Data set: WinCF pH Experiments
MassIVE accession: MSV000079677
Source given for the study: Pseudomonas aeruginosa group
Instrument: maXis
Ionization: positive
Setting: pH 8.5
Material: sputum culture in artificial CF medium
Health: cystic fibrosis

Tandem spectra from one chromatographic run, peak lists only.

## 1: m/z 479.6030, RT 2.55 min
m_z: [136.0615, 152.0560, 232.0846, 235.1311, 267.1236, 281.0463, 315.1749, 330.0563, 412.4746, 478.0878]
I: [293, 999, 143, 174, 159, 143, 148, 192, 154, 141]

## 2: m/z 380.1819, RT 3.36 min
m_z: [125.0324, 129.0992, 177.0672, 183.1494, 187.1080, 188.1109, 215.1038, 245.0620, 274.0624, 330.6878]
I: [208, 152, 147, 145, 999, 150, 265, 166, 166, 159]

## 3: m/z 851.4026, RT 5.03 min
m_z: [195.1023, 207.1068, 324.8577, 437.1943, 438.1952, 488.2921, 519.7079, 634.1662, 750.7188, 752.3372]
I: [120, 113, 120, 999, 417, 133, 117, 122, 145, 127]

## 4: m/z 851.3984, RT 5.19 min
m_z: [115.0359, 259.1624, 283.1395, 415.2040, 437.1923, 437.2439, 438.1932, 439.2046, 456.4457, 734.9958]
I: [97, 74, 126, 75, 999, 96, 170, 110, 110, 75]

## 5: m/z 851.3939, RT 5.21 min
m_z: [158.9577, 199.1126, 207.0639, 408.9620, 437.1926, 438.1963, 439.2112, 510.2890, 641.0225, 803.7794]
I: [106, 106, 118, 107, 999, 277, 118, 107, 111, 104]

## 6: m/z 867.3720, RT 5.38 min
m_z: [229.1474, 267.1267, 437.1975, 453.1673, 454.1736, 481.2482, 492.8911, 533.0193, 701.4155, 806.3109]
I: [130, 132, 156, 999, 408, 135, 132, 143, 148, 152]

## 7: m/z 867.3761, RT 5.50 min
m_z: [303.2459, 379.1984, 453.1669, 454.1693, 455.1617, 456.1812, 472.7399, 519.0422, 590.1317, 668.1436]
I: [126, 159, 999, 248, 174, 189, 150, 132, 143, 137]

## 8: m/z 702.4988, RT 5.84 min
m_z: [119.0840, 184.0781, 270.9351, 284.8749, 288.2494, 288.2892, 289.2947, 428.1763, 439.2059, 564.5511]
I: [98, 90, 136, 92, 159, 999, 107, 124, 133, 117]

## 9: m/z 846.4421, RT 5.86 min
m_z: [119.0853, 120.0928, 135.0802, 281.1346, 293.9377, 357.2039, 415.2103, 433.1144, 437.1914, 564.7312]
I: [603, 110, 247, 112, 112, 123, 331, 138, 999, 120]

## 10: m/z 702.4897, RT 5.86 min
m_z: [106.0817, 146.0437, 287.2791, 288.2525, 288.2894, 288.3392, 289.2926, 295.0429, 437.1885, 438.1996]
I: [116, 113, 109, 201, 999, 128, 398, 103, 568, 135]

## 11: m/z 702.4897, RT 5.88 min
m_z: [77.0640, 119.0879, 139.0407, 174.0882, 184.0718, 288.2907, 289.2969, 311.1510, 437.1939, 438.1989]
I: [110, 176, 116, 116, 139, 999, 271, 122, 388, 349]

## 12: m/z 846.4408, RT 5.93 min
m_z: [119.0842, 120.0883, 135.0823, 184.0731, 281.1413, 415.2106, 415.2708, 416.2195, 417.2216, 437.1927]
I: [436, 133, 118, 118, 226, 999, 85, 138, 87, 408]

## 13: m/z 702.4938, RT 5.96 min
m_z: [164.9217, 184.0690, 288.2893, 289.2635, 289.2925, 290.2963, 306.8740, 415.2133, 437.1923, 606.5613]
I: [97, 116, 999, 59, 220, 55, 53, 59, 127, 53]

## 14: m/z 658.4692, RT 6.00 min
m_z: [125.0077, 133.0863, 226.2647, 244.2623, 244.3034, 245.2690, 292.1098, 295.1618, 437.1985, 438.1983]
I: [171, 140, 167, 999, 146, 238, 144, 126, 384, 278]

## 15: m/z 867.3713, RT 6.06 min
m_z: [307.9818, 437.1921, 453.0543, 453.1674, 453.2211, 454.1702, 455.1709, 456.1698, 727.7489, 755.3324]
I: [81, 145, 60, 999, 98, 200, 118, 107, 61, 65]

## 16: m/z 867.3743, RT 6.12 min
m_z: [437.1984, 438.2040, 453.1683, 454.1715, 455.1692]
I: [83, 52, 999, 335, 142]

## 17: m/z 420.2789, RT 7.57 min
m_z: [98.0344, 98.9873, 109.0987, 118.0833, 199.1741, 201.1004, 209.1139, 245.2266, 294.1418, 420.2788]
I: [186, 229, 199, 223, 186, 186, 342, 183, 189, 999]

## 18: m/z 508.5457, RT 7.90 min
m_z: [101.8958, 137.1321, 256.2673, 285.3010, 321.2473, 338.3440, 369.3326, 370.3392, 507.0114, 508.5421]
I: [165, 149, 279, 165, 219, 243, 223, 140, 140, 999]

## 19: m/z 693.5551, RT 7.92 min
m_z: [184.0763, 217.0996, 309.2953, 337.1059, 350.2649, 394.2700, 426.2701, 552.5336, 553.5372, 554.5540]
I: [187, 116, 134, 113, 122, 207, 155, 999, 218, 118]

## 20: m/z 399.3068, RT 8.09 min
m_z: [100.0741, 121.0984, 173.1295, 186.0905, 187.1145, 237.1174, 296.2988, 303.2661, 319.1717, 399.3099]
I: [200, 160, 146, 146, 163, 153, 278, 155, 148, 999]

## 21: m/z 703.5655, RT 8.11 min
m_z: [135.1168, 184.0734, 185.0760, 265.2556, 339.2868, 347.2540, 350.2737, 377.2620, 565.5133, 565.5523]
I: [120, 999, 175, 145, 248, 123, 122, 111, 109, 109]

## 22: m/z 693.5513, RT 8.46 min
m_z: [184.0738, 264.2643, 326.3046, 351.2586, 365.2284, 371.2313, 552.5352, 553.5360, 554.5411, 691.3076]
I: [516, 134, 236, 106, 135, 110, 999, 290, 189, 143]

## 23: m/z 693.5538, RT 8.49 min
m_z: [113.0975, 184.0734, 264.2696, 335.2588, 363.2852, 364.2913, 392.3109, 550.5143, 552.5326, 553.5381]
I: [101, 673, 116, 155, 228, 111, 97, 143, 999, 119]

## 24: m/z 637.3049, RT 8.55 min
m_z: [282.2756, 283.1025, 359.2293, 393.0863, 525.1804, 526.1854, 581.2383, 582.2506, 583.2426, 637.3029]
I: [166, 132, 141, 489, 510, 327, 999, 401, 150, 566]

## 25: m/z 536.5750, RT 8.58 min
m_z: [94.0603, 116.0700, 119.0963, 207.2066, 252.1540, 264.2679, 265.2726, 282.2794, 284.2946, 536.5753]
I: [149, 140, 140, 142, 142, 676, 201, 306, 235, 999]

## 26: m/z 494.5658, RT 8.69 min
m_z: [109.0296, 137.1369, 145.0987, 151.0513, 154.0959, 173.0903, 211.0849, 249.2243, 434.5094, 494.5650]
I: [47, 41, 42, 39, 42, 43, 38, 42, 39, 999]

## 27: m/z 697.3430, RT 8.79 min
m_z: [184.0790, 286.3127, 337.2719, 553.5327, 581.2385, 637.3062, 638.2990, 639.3148, 659.2896, 660.3012]
I: [106, 152, 137, 205, 274, 260, 126, 112, 999, 312]

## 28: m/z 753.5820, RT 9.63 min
m_z: [184.0736, 337.2760, 339.2914, 361.2726, 363.2813, 389.3065, 390.3083, 571.5255, 613.5472, 753.5850]
I: [999, 124, 126, 120, 228, 281, 192, 124, 159, 119]

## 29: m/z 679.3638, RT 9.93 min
m_z: [149.0230, 184.0731, 279.1152, 335.1748, 338.3360, 509.1836, 510.1845, 565.2480, 621.3106, 643.3013]
I: [329, 385, 763, 343, 376, 999, 378, 421, 878, 621]

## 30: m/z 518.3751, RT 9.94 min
m_z: [249.0702, 254.2467, 255.2494, 305.1279, 361.1922, 362.1938, 417.2563, 418.2593, 473.3138, 474.3250]
I: [90, 281, 120, 279, 999, 228, 645, 115, 250, 81]
